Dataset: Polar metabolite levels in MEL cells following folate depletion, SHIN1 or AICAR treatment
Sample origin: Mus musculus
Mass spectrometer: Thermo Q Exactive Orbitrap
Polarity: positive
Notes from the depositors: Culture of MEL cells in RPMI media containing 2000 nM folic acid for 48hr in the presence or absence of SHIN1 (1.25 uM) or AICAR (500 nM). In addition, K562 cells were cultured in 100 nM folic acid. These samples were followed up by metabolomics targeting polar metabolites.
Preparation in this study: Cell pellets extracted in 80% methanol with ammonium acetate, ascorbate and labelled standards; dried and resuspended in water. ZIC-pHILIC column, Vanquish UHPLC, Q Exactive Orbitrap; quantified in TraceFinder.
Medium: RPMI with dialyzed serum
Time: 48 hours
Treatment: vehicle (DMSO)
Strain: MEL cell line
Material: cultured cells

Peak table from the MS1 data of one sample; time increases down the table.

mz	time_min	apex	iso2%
101.071	6.41	7.8e5	-
166.109	6.41	6.8e5	-
122.071	6.41	6.7e5	-
306.080	6.41	5.5e5	-
330.147	6.41	4.8e5	-
158.068	6.41	4.4e5	-
207.097	6.41	3.7e5	-
139.087	6.41	3.5e5	-
172.080	6.41	3.3e5	-
203.095	6.49	1.4e6	-
304.150	6.49	3.7e5	-
203.118	6.49	3.0e5	-
185.056	6.51	1.5e6	-
213.087	6.51	8.9e5	-
74.060	6.51	4.5e5	-
358.198	6.51	4.5e5	-
352.172	6.51	4.3e5	-
112.087	6.53	1.8e6	-
83.060	6.53	1.6e6	-
122.071	6.53	8.8e5	-
126.055	6.53	5.2e5	-
168.066	6.53	3.1e5	-
138.055	6.56	1.1e6	-
326.071	6.56	5.7e5	-
317.098	6.56	5.5e5	-
144.066	6.58	1.1e6	-
260.053	6.58	5.8e5	-
160.074	6.58	3.4e5	-
83.060	6.63	2.3e6	-
129.066	6.63	2.3e6	-
112.087	6.63	2.0e6	-
73.076	6.63	1.5e6	-
140.082	6.63	1.1e6	-
166.109	6.63	1.1e6	-
179.093	6.63	9.8e5	-
101.071	6.63	9.4e5	-
110.071	6.63	7.8e5	-
125.082	6.63	7.1e5	-
286.140	6.63	6.8e5	-
156.077	6.63	6.0e5	-
